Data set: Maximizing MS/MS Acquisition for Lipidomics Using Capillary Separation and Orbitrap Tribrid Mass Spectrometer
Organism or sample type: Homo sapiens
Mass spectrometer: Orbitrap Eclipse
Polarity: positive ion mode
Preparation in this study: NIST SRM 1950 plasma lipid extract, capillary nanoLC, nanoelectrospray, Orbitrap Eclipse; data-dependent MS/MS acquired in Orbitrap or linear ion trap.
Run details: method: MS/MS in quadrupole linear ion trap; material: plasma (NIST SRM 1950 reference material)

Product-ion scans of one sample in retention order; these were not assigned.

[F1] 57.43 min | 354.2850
peakList = [(56.894, 23), (58.983, 73), (70.996, 16), (72.961, 10), (87.036, 100), (88.092, 12), (97.062, 13), (99.061, 29), (100.073, 13), (100.974, 17), (103.079, 46), (111.105, 19), (116.957, 20), (142.162, 12), (159.036, 10), (160.859, 8), (163.189, 11), (175.215, 8), (181.993, 9), (202.161, 12), (213.265, 8), (217.023, 10), (221.159, 8), (277.853, 8), (312.004, 8), (321.880, 9), (336.143, 9), (337.274, 17)]

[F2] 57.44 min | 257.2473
peakList = [(42.918, 27), (54.990, 59), (59.019, 24), (81.001, 44), (83.069, 28), (92.975, 24), (95.124, 27), (98.995, 100), (101.043, 79), (111.041, 91), (118.957, 24), (123.073, 49), (129.060, 76), (133.163, 39), (134.983, 30), (142.833, 41), (147.022, 38), (157.119, 46), (158.914, 54), (160.801, 29), (167.114, 33), (171.043, 25), (175.132, 75), (177.002, 51), (214.859, 43), (215.187, 38), (217.020, 70), (231.231, 30)]

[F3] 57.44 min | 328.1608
peakList = [(56.969, 2), (95.125, 3), (97.087, 2), (98.985, 100), (109.032, 2), (115.067, 2), (121.090, 1), (125.990, 2), (128.941, 4), (138.896, 1), (173.016, 2), (174.921, 11), (177.085, 2), (182.915, 1), (186.865, 1), (215.962, 2), (221.229, 3), (221.967, 10), (224.773, 1), (226.087, 5), (231.003, 1), (234.981, 2), (239.004, 4), (239.937, 6), (240.256, 8), (257.119, 3), (269.010, 1), (311.230, 3)]

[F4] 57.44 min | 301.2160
peakList = [(56.990, 20), (69.026, 16), (85.081, 12), (86.037, 17), (94.964, 11), (99.028, 20), (113.013, 15), (123.084, 15), (126.148, 31), (133.084, 12), (135.138, 13), (149.083, 16), (159.031, 18), (160.002, 22), (161.014, 20), (173.197, 17), (175.041, 12), (185.051, 13), (198.955, 12), (215.994, 37), (234.038, 12), (239.061, 25), (241.937, 100), (245.210, 18), (255.011, 57), (260.005, 37), (272.943, 13), (282.904, 22)]

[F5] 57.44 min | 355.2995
peakList = [(54.936, 1), (57.010, 3), (58.996, 1), (66.899, 2), (71.089, 2), (73.088, 56), (82.977, 1), (85.006, 1), (87.024, 2), (91.035, 58), (98.973, 1), (101.020, 2), (112.926, 2), (123.077, 1), (164.970, 1), (198.997, 2), (225.133, 1), (249.184, 2), (267.056, 2), (268.933, 12), (285.027, 100), (285.966, 2), (287.159, 2), (291.103, 1), (302.886, 2), (319.021, 1), (337.971, 2), (339.031, 2)]

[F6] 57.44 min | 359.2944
peakList = [(71.093, 3), (73.041, 6), (81.022, 5), (85.084, 2), (91.047, 1), (97.109, 2), (99.114, 100), (100.026, 41), (129.054, 1), (147.173, 1), (173.164, 1), (174.872, 1), (176.990, 5), (203.051, 2), (207.058, 1), (225.049, 2), (225.983, 6), (254.027, 2), (268.995, 3), (270.139, 21), (273.039, 1), (285.151, 3), (289.045, 2), (301.247, 3), (312.800, 2), (324.934, 2), (340.890, 3), (345.197, 1)]

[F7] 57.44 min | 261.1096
peakList = [(54.963, 12), (56.976, 11), (69.093, 10), (80.970, 15), (95.023, 9), (105.038, 10), (109.114, 16), (116.038, 10), (131.886, 14), (135.031, 10), (147.170, 10), (149.034, 29), (154.881, 9), (157.973, 10), (159.036, 12), (160.028, 100), (169.944, 34), (172.097, 15), (173.010, 13), (177.873, 11), (187.879, 22), (201.190, 10), (205.126, 13), (214.043, 13), (215.840, 71), (218.985, 14), (243.128, 23), (244.030, 24)]

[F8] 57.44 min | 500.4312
peakList = [(64.927, 8), (70.091, 11), (71.925, 8), (74.022, 100), (86.926, 4), (114.883, 4), (117.033, 11), (141.963, 8), (154.072, 6), (164.929, 12), (175.172, 5), (181.140, 3), (197.089, 4), (200.237, 5), (213.090, 14), (240.215, 7), (272.812, 12), (302.216, 4), (338.194, 4), (351.072, 4), (361.315, 3), (362.934, 11), (366.146, 4), (383.260, 5), (386.391, 8), (427.323, 6), (465.941, 8), (482.242, 11)]

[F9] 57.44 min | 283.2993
peakList = [(56.005, 4), (56.979, 4), (69.004, 2), (69.987, 1), (71.104, 2), (84.099, 2), (87.085, 1), (88.058, 48), (89.010, 23), (98.105, 1), (112.004, 2), (142.070, 100), (143.077, 90), (158.079, 2), (161.053, 1), (207.137, 3), (211.775, 2), (212.215, 1), (214.054, 1), (217.094, 1), (231.002, 1), (241.903, 2), (252.234, 1), (255.970, 1), (268.024, 1)]

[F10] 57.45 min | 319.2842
peakList = [(54.900, 27), (82.949, 13), (95.051, 20), (99.063, 38), (101.917, 24), (109.018, 15), (114.041, 17), (120.946, 95), (122.940, 14), (148.926, 22), (155.194, 22), (173.118, 18), (177.047, 19), (179.031, 17), (184.128, 19), (189.162, 18), (213.091, 16), (225.023, 100), (235.059, 14), (240.916, 14), (246.728, 16), (257.212, 12), (259.286, 40), (261.109, 14), (274.025, 22), (283.997, 19), (290.872, 31), (301.260, 64)]

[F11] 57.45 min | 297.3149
peakList = [(56.941, 17), (58.988, 3), (68.931, 18), (73.041, 18), (74.936, 7), (80.989, 17), (83.053, 9), (86.925, 2), (90.960, 20), (92.967, 5), (95.051, 3), (99.113, 3), (109.085, 5), (111.111, 5), (121.163, 7), (122.978, 2), (124.979, 5), (158.937, 3), (223.102, 2), (225.069, 32), (226.003, 22), (227.063, 100), (228.785, 6), (229.180, 11), (237.142, 3), (265.056, 4), (280.928, 13), (282.959, 13)]

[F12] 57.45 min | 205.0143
peakList = [(55.006, 8), (56.944, 26), (69.078, 10), (77.932, 8), (81.015, 8), (84.977, 6), (87.081, 27), (93.116, 11), (100.916, 40), (105.106, 8), (116.975, 14), (117.960, 11), (118.973, 23), (121.072, 12), (123.100, 24), (124.094, 7), (130.969, 9), (135.057, 9), (135.931, 11), (139.906, 6), (144.987, 9), (149.008, 100), (159.143, 10), (162.806, 8), (163.201, 6), (163.969, 8), (187.106, 17), (187.984, 6)]

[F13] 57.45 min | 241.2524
peakList = [(56.924, 100), (68.975, 69), (70.984, 53), (72.879, 33), (81.058, 39), (85.121, 39), (85.868, 21), (91.077, 29), (94.974, 36), (105.036, 28), (107.114, 47), (109.105, 62), (111.000, 35), (114.075, 39), (121.053, 33), (123.035, 21), (124.918, 32), (131.119, 21), (135.157, 26), (146.893, 21), (148.997, 24), (157.021, 56), (159.116, 38), (170.987, 26), (181.051, 19), (197.034, 28), (218.031, 30), (223.076, 65)]

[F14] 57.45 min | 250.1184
peakList = [(54.915, 13), (56.951, 35), (58.036, 12), (58.970, 48), (68.891, 12), (70.031, 11), (79.018, 28), (84.962, 18), (87.033, 22), (88.053, 39), (98.928, 13), (101.032, 39), (104.973, 22), (116.951, 21), (118.022, 51), (133.080, 11), (150.152, 14), (160.099, 14), (161.968, 29), (176.841, 21), (190.051, 21), (193.238, 27), (194.156, 51), (203.968, 50), (205.975, 100), (222.179, 42), (231.994, 48), (234.876, 10)]

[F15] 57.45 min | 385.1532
peakList = [(56.889, 16), (71.022, 17), (73.048, 20), (91.038, 7), (111.039, 69), (128.987, 100), (147.127, 59), (149.077, 9), (168.828, 6), (221.157, 7), (222.976, 13), (223.962, 6), (225.077, 19), (225.857, 5), (226.226, 16), (227.090, 26), (228.014, 18), (240.000, 9), (242.079, 24), (247.135, 9), (282.989, 6), (284.982, 30), (297.969, 6), (299.680, 6), (300.949, 5), (302.118, 9), (355.023, 45), (371.199, 6)]

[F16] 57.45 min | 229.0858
peakList = [(54.976, 19), (56.986, 4), (66.979, 3), (69.056, 31), (71.020, 6), (72.970, 3), (81.004, 2), (83.008, 10), (84.008, 2), (87.942, 10), (95.025, 8), (97.030, 4), (100.010, 100), (100.988, 5), (104.989, 5), (108.015, 17), (109.048, 5), (111.083, 6), (114.134, 15), (115.059, 13), (121.089, 3), (123.145, 5), (141.988, 3), (144.975, 2), (151.012, 6), (183.144, 4), (200.930, 2), (211.167, 4)]

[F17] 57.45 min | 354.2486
peakList = [(59.001, 78), (69.057, 6), (87.011, 100), (88.097, 16), (99.086, 10), (99.993, 15), (101.079, 15), (103.044, 46), (109.063, 9), (127.164, 7), (127.884, 10), (129.929, 6), (146.954, 6), (158.957, 5), (163.073, 5), (204.896, 7), (209.212, 5), (225.044, 6), (248.864, 12), (282.325, 8), (283.220, 7), (284.002, 5), (300.727, 5), (305.280, 6), (308.980, 9), (318.889, 6), (336.392, 6), (337.212, 11)]

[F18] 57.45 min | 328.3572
peakList = [(56.998, 9), (69.019, 4), (73.025, 9), (85.073, 3), (85.866, 3), (87.976, 3), (91.116, 6), (95.027, 4), (98.873, 4), (125.100, 3), (128.992, 2), (153.020, 5), (153.959, 8), (179.888, 3), (215.944, 2), (221.076, 87), (224.878, 18), (225.218, 8), (227.149, 8), (233.163, 4), (233.904, 5), (234.207, 2), (239.044, 100), (244.003, 3), (250.992, 3), (251.869, 4), (282.113, 6), (311.185, 3)]

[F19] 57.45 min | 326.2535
peakList = [(56.984, 27), (58.954, 100), (68.950, 4), (71.090, 14), (80.973, 3), (85.012, 12), (89.060, 22), (97.004, 5), (98.055, 3), (107.119, 4), (117.060, 10), (121.061, 24), (147.069, 9), (163.146, 4), (165.066, 16), (182.993, 19), (191.168, 3), (209.109, 3), (242.057, 4), (249.130, 3), (250.942, 6), (252.122, 8), (268.322, 4), (269.116, 5), (291.039, 5), (294.232, 3), (298.374, 3), (308.353, 4)]

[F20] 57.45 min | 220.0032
peakList = [(54.940, 5), (77.041, 23), (78.031, 14), (81.052, 7), (87.975, 4), (95.071, 100), (95.941, 93), (105.020, 25), (106.048, 13), (115.037, 5), (118.906, 6), (132.016, 9), (136.055, 14), (136.843, 7), (140.940, 41), (142.050, 38), (144.970, 8), (154.035, 12), (159.978, 13), (161.038, 8), (161.974, 13), (163.896, 6), (175.057, 5), (177.962, 23), (190.072, 10), (202.030, 17), (205.153, 21), (209.824, 5)]

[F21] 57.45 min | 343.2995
peakList = [(54.912, 13), (56.912, 28), (57.936, 11), (68.996, 14), (73.060, 57), (74.013, 13), (90.946, 50), (93.101, 18), (96.905, 8), (99.120, 16), (101.070, 20), (105.080, 53), (115.055, 12), (123.084, 8), (142.883, 10), (163.060, 100), (174.145, 7), (202.130, 19), (206.869, 9), (210.938, 9), (219.869, 19), (224.876, 7), (274.148, 7), (283.001, 15), (284.906, 12), (301.060, 9), (325.158, 12), (326.992, 26)]

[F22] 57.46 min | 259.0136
peakList = [(56.941, 53), (71.058, 45), (82.939, 31), (84.928, 31), (95.048, 25), (99.035, 45), (99.964, 24), (100.991, 75), (109.006, 35), (111.031, 75), (117.123, 29), (129.014, 100), (133.077, 29), (135.007, 30), (137.097, 24), (149.058, 39), (156.942, 36), (158.988, 51), (175.090, 58), (182.877, 25), (185.015, 48), (195.043, 30), (199.029, 24), (203.010, 24), (215.046, 96), (215.842, 37), (216.954, 59), (241.102, 25)]

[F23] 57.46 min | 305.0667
peakList = [(56.976, 21), (68.972, 31), (69.951, 15), (70.980, 12), (83.111, 18), (109.131, 25), (111.052, 63), (112.038, 43), (113.051, 12), (123.100, 12), (144.960, 14), (160.955, 21), (162.934, 38), (164.071, 100), (177.162, 20), (179.044, 18), (189.213, 11), (193.020, 16), (217.092, 23), (218.816, 23), (219.221, 67), (231.106, 22), (244.903, 43), (258.801, 22), (259.311, 34), (262.173, 12), (271.824, 14), (287.075, 30)]

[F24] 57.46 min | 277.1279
peakList = [(57.001, 36), (70.965, 23), (86.069, 13), (89.113, 28), (95.055, 15), (108.051, 12), (150.857, 24), (155.045, 16), (156.964, 12), (158.014, 17), (160.089, 22), (166.131, 15), (174.189, 22), (177.144, 16), (182.987, 23), (183.969, 29), (185.163, 17), (189.138, 12), (195.864, 27), (208.070, 11), (218.279, 27), (219.010, 20), (222.072, 40), (231.275, 14), (232.079, 18), (235.194, 29), (236.165, 100), (253.749, 26)]

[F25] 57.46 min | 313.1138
peakList = [(54.925, 43), (57.019, 5), (57.997, 1), (79.033, 3), (81.094, 22), (91.052, 100), (92.051, 61), (99.110, 4), (111.083, 2), (149.013, 40), (149.964, 32), (153.075, 2), (225.104, 51), (226.082, 4), (226.906, 1), (227.258, 1), (228.176, 1), (242.088, 1)]

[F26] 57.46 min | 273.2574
peakList = [(69.021, 20), (81.040, 30), (97.075, 20), (100.084, 14), (109.039, 34), (121.009, 14), (128.970, 14), (133.068, 29), (148.949, 15), (154.964, 19), (163.169, 22), (169.093, 16), (174.964, 27), (186.920, 17), (191.053, 16), (197.065, 21), (199.022, 37), (203.044, 13), (210.981, 18), (213.168, 29), (215.195, 22), (217.181, 22), (226.990, 38), (229.115, 17), (230.830, 17), (231.223, 15), (245.075, 13), (255.083, 100)]

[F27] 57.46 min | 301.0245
peakList = [(57.008, 12), (68.926, 8), (101.998, 9), (113.068, 21), (120.892, 11), (124.041, 8), (131.109, 8), (133.085, 13), (135.084, 8), (149.088, 16), (158.968, 14), (159.949, 8), (168.959, 16), (185.139, 12), (199.048, 12), (211.079, 14), (214.951, 29), (216.062, 24), (217.088, 8), (227.154, 17), (229.077, 9), (235.870, 8), (237.225, 10), (241.962, 100), (255.035, 33), (260.110, 15), (283.010, 31), (284.895, 15)]

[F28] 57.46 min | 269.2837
peakList = [(55.939, 9), (56.916, 40), (59.910, 5), (70.904, 22), (82.046, 6), (83.075, 6), (85.035, 7), (88.098, 9), (99.103, 100), (100.092, 49), (103.138, 7), (124.095, 6), (135.121, 6), (138.001, 5), (144.925, 6), (146.073, 5), (149.992, 6), (158.057, 28), (171.849, 5), (178.947, 6), (180.058, 6), (196.112, 7), (200.193, 6), (207.224, 5), (217.126, 6), (227.827, 10), (228.228, 14), (252.988, 5)]

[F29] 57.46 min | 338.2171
peakList = [(58.907, 8), (68.984, 27), (81.013, 7), (87.053, 29), (100.974, 100), (111.137, 15), (114.139, 18), (131.028, 11), (142.005, 9), (142.942, 12), (157.929, 9), (166.975, 7), (171.100, 35), (176.902, 10), (179.987, 7), (193.174, 12), (214.976, 10), (243.962, 10), (264.873, 7), (265.926, 10), (280.986, 8), (283.882, 8), (289.088, 8), (291.895, 20), (296.237, 7), (310.140, 16), (320.267, 15), (321.047, 8)]

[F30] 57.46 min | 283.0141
peakList = [(54.980, 17), (55.924, 3), (56.976, 4), (60.078, 2), (71.018, 3), (80.976, 2), (82.997, 4), (83.868, 2), (85.012, 2), (87.987, 51), (89.107, 22), (95.989, 2), (97.102, 1), (123.035, 2), (137.117, 1), (142.005, 89), (143.043, 100), (151.981, 2), (157.949, 2), (167.021, 1), (212.065, 6), (221.085, 2), (242.254, 1), (252.052, 3), (256.060, 2), (266.127, 2), (267.103, 2), (270.161, 3)]

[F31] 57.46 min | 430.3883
peakList = [(57.979, 7), (71.056, 11), (72.984, 18), (85.100, 9), (88.085, 9), (91.048, 37), (99.017, 29), (109.099, 8), (148.912, 28), (167.101, 32), (168.163, 11), (188.946, 14), (192.937, 10), (203.142, 31), (203.859, 18), (204.208, 21), (205.003, 25), (220.197, 8), (228.285, 7), (245.235, 7), (271.106, 7), (294.926, 8), (333.000, 7), (341.850, 28), (358.801, 7), (359.207, 18), (360.010, 100), (360.388, 20)]

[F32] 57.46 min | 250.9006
peakList = [(56.974, 92), (57.971, 12), (58.999, 75), (59.918, 23), (98.940, 23), (101.081, 41), (118.060, 30), (123.148, 17), (148.947, 43), (150.083, 18), (151.035, 13), (153.089, 11), (153.856, 21), (154.185, 12), (162.989, 19), (166.038, 16), (179.905, 12), (191.025, 12), (195.765, 23), (196.116, 56), (197.920, 19), (206.222, 16), (208.028, 23), (224.092, 56), (228.749, 18), (229.090, 23), (234.047, 31), (235.178, 100)]

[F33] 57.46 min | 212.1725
peakList = [(44.916, 100), (54.915, 76), (71.993, 25), (83.100, 28), (85.031, 24), (86.113, 27), (89.089, 61), (90.972, 29), (95.109, 44), (96.013, 33), (97.089, 50), (98.985, 47), (104.959, 36), (106.061, 32), (107.050, 32), (119.965, 32), (124.083, 30), (130.150, 37), (149.042, 24), (150.092, 26), (156.901, 29), (165.905, 39), (170.086, 32), (183.083, 29), (184.080, 86), (194.158, 29), (195.129, 37), (202.094, 73)]

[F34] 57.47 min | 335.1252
peakList = [(56.990, 20), (70.923, 9), (71.992, 4), (90.917, 4), (115.903, 6), (121.066, 25), (123.055, 6), (133.034, 4), (136.887, 6), (148.973, 100), (155.188, 6), (161.138, 5), (163.089, 5), (173.166, 5), (177.022, 5), (181.211, 4), (193.231, 5), (198.829, 6), (226.133, 4), (241.039, 10), (244.770, 5), (253.797, 4), (271.248, 4), (278.931, 5), (288.873, 6), (307.178, 11), (317.073, 9), (320.100, 4)]

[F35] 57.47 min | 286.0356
peakList = [(56.895, 15), (71.040, 8), (85.032, 9), (111.043, 10), (132.959, 6), (143.135, 9), (144.886, 42), (153.047, 10), (157.999, 6), (159.916, 10), (160.896, 41), (161.799, 7), (162.956, 100), (170.872, 8), (172.894, 16), (178.878, 10), (202.166, 8), (214.824, 7), (217.027, 45), (219.043, 98), (225.962, 7), (243.955, 11), (244.807, 18), (245.190, 8), (251.033, 7), (262.802, 13), (263.129, 15), (269.973, 15)]

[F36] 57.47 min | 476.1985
peakList = [(73.041, 25), (148.971, 69), (149.998, 33), (166.901, 31), (184.056, 56), (221.036, 80), (222.035, 47), (222.987, 54), (224.078, 71), (224.978, 54), (226.004, 100), (227.014, 70), (228.032, 55), (239.059, 57), (240.145, 77), (241.063, 60), (242.039, 34), (283.027, 35), (296.130, 29), (297.132, 77), (298.240, 45), (299.756, 45), (301.077, 56), (301.720, 36), (302.081, 44), (356.073, 38), (371.114, 32), (372.124, 91)]

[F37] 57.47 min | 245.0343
peakList = [(54.978, 11), (55.930, 4), (72.979, 4), (83.051, 8), (83.968, 9), (85.990, 14), (87.033, 5), (98.978, 15), (114.138, 5), (115.021, 4), (133.034, 6), (140.015, 12), (141.067, 3), (144.976, 66), (158.947, 7), (159.874, 4), (160.969, 71), (161.912, 4), (162.942, 100), (171.056, 6), (177.002, 5), (179.066, 12), (215.001, 12), (216.942, 60), (218.974, 19), (222.049, 38), (227.026, 3), (235.084, 8)]

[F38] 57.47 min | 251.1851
peakList = [(57.019, 34), (58.970, 97), (59.930, 18), (69.978, 7), (84.909, 20), (96.058, 8), (99.089, 21), (100.884, 15), (105.062, 8), (121.085, 11), (133.989, 6), (143.094, 7), (148.940, 19), (150.006, 27), (163.886, 11), (175.879, 8), (178.990, 7), (182.184, 8), (195.842, 18), (196.225, 25), (198.049, 6), (206.075, 12), (207.948, 32), (216.093, 8), (220.048, 15), (223.994, 35), (234.032, 12), (235.152, 100)]

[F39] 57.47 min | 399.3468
peakList = [(56.992, 100), (58.933, 14), (69.982, 10), (71.003, 80), (82.981, 30), (88.052, 64), (101.091, 70), (102.091, 46), (111.030, 49), (111.999, 14), (129.100, 54), (130.063, 19), (143.074, 24), (148.046, 14), (199.011, 45), (199.971, 40), (244.846, 12), (259.038, 54), (266.960, 15), (299.073, 19), (300.181, 15), (329.124, 10), (337.080, 24), (344.078, 12), (352.268, 10), (356.932, 14), (359.037, 19), (368.121, 12)]

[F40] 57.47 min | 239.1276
peakList = [(54.965, 8), (56.972, 28), (58.895, 21), (67.067, 11), (68.914, 17), (73.002, 47), (80.987, 16), (83.010, 13), (89.065, 39), (91.002, 87), (95.026, 14), (105.062, 46), (107.043, 8), (109.052, 22), (116.957, 8), (121.020, 8), (122.984, 24), (133.049, 8), (137.101, 9), (149.043, 12), (154.956, 10), (162.947, 9), (165.000, 9), (183.067, 10), (192.988, 8), (210.903, 10), (216.029, 12), (221.030, 100)]

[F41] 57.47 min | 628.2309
peakList = [(221.233, 30), (222.000, 32), (222.979, 73), (225.050, 100), (226.207, 18), (227.212, 33), (227.841, 19), (237.977, 19), (239.036, 68), (240.080, 61), (240.760, 22), (241.182, 25), (283.129, 28), (297.122, 63), (299.043, 36), (299.991, 21), (301.260, 37), (301.987, 20), (303.176, 26), (316.055, 18), (332.408, 19), (354.931, 38), (357.016, 20), (358.991, 23), (370.762, 31), (372.186, 39), (376.206, 19), (571.172, 18)]

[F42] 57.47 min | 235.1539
peakList = [(42.946, 3), (54.965, 4), (57.020, 100), (58.929, 2), (81.065, 3), (84.941, 2), (95.121, 4), (101.026, 6), (107.013, 5), (111.109, 2), (111.922, 2), (119.070, 2), (121.090, 2), (123.064, 6), (133.056, 4), (134.885, 2), (146.931, 2), (159.021, 3), (162.968, 2), (174.061, 2), (174.859, 2), (175.228, 3), (177.052, 2), (179.085, 86), (189.152, 2), (217.217, 5), (218.152, 2), (219.101, 3)]

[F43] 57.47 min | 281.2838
peakList = [(56.899, 26), (58.954, 12), (69.013, 21), (73.022, 67), (81.035, 20), (83.039, 26), (88.988, 16), (91.092, 64), (95.017, 19), (97.099, 12), (109.143, 22), (121.097, 7), (132.989, 11), (148.906, 8), (150.149, 7), (150.979, 28), (151.922, 6), (165.146, 6), (207.906, 11), (208.979, 10), (221.059, 21), (228.956, 24), (235.156, 12), (236.095, 5), (252.960, 14), (265.033, 42), (267.018, 100), (269.097, 7)]

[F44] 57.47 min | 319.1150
peakList = [(56.972, 10), (69.025, 9), (71.071, 8), (74.981, 15), (89.095, 8), (94.986, 21), (97.082, 14), (98.977, 100), (110.985, 7), (113.951, 12), (121.008, 61), (126.992, 7), (132.887, 7), (137.052, 7), (146.926, 11), (159.007, 13), (175.179, 7), (189.108, 6), (209.039, 10), (217.177, 7), (221.242, 7), (225.117, 34), (255.282, 9), (273.120, 9), (276.787, 6), (290.986, 17), (301.031, 9), (308.750, 10)]

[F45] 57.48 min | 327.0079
peakList = [(57.005, 5), (73.058, 7), (82.997, 4), (98.955, 41), (111.138, 3), (127.055, 3), (152.926, 4), (153.944, 5), (161.130, 3), (164.116, 3), (168.134, 3), (171.909, 3), (183.945, 2), (187.072, 3), (221.064, 78), (225.086, 37), (227.173, 4), (229.942, 8), (233.871, 3), (238.295, 9), (239.022, 100), (251.762, 5), (252.238, 2), (254.287, 3), (266.020, 3), (286.050, 2), (310.160, 3), (311.157, 2)]

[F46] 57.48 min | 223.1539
peakList = [(56.946, 1), (72.977, 20), (74.002, 3), (75.049, 7), (81.105, 2), (83.090, 3), (89.093, 3), (91.067, 17), (91.961, 2), (93.012, 10), (95.033, 3), (96.923, 2), (98.933, 2), (105.125, 2), (107.093, 2), (108.911, 1), (111.023, 2), (121.086, 2), (122.992, 2), (135.120, 2), (138.969, 2), (148.962, 100), (166.948, 2), (177.052, 9), (196.925, 1), (204.983, 1), (208.960, 4), (210.949, 1)]

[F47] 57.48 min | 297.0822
peakList = [(57.022, 22), (69.009, 11), (70.920, 9), (75.066, 19), (76.073, 8), (86.908, 10), (91.007, 40), (92.096, 19), (93.065, 15), (99.048, 42), (109.094, 9), (143.085, 12), (150.837, 9), (154.906, 12), (181.977, 12), (199.958, 11), (209.109, 10), (226.080, 71), (226.885, 33), (227.201, 50), (228.042, 100), (229.187, 9), (230.071, 9), (237.930, 13), (238.244, 8), (280.038, 10), (281.920, 10), (283.868, 17)]

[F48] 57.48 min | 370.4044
peakList = [(70.951, 3), (72.941, 9), (74.019, 4), (82.966, 3), (85.026, 3), (90.969, 13), (102.084, 3), (102.946, 4), (111.019, 5), (148.953, 83), (149.976, 47), (164.884, 4), (166.946, 80), (167.945, 54), (168.983, 5), (170.044, 4), (225.114, 11), (226.072, 6), (280.911, 5), (282.004, 18), (283.932, 10), (299.184, 57), (300.058, 100), (323.203, 3), (326.999, 5), (328.176, 40), (335.403, 4), (356.848, 3)]

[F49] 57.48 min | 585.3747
peakList = [(102.044, 66), (113.121, 21), (139.941, 21), (145.129, 25), (148.935, 24), (184.225, 68), (195.203, 25), (240.133, 20), (257.219, 25), (284.211, 100), (285.172, 20), (286.002, 31), (298.277, 23), (332.677, 20), (337.125, 23), (338.888, 25), (358.848, 22), (372.943, 34), (483.331, 57), (485.401, 33), (486.020, 25), (511.224, 42), (522.965, 28), (531.265, 36), (545.650, 29), (555.231, 59), (568.597, 23), (569.327, 44)]

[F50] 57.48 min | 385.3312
peakList = [(72.966, 14), (91.084, 15), (99.079, 18), (141.883, 1), (148.975, 19), (159.932, 16), (166.919, 14), (170.011, 6), (172.027, 5), (187.865, 1), (213.837, 1), (215.939, 9), (218.066, 1), (221.107, 38), (225.039, 100), (226.081, 2), (226.996, 13), (228.970, 1), (234.023, 3), (239.116, 40), (241.985, 1), (243.931, 14), (261.994, 5), (281.071, 5), (282.831, 2), (295.080, 13), (299.070, 27), (313.112, 5)]

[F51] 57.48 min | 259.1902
peakList = [(54.948, 39), (56.971, 14), (66.975, 8), (83.963, 7), (88.087, 7), (99.090, 8), (100.064, 10), (100.936, 10), (107.079, 7), (110.995, 7), (113.150, 100), (119.095, 6), (121.040, 10), (128.983, 18), (134.961, 5), (151.049, 12), (159.886, 13), (161.967, 6), (170.922, 7), (174.848, 5), (175.899, 7), (179.090, 6), (180.913, 7), (189.139, 7), (198.849, 6), (216.126, 10), (217.865, 6), (218.272, 7)]
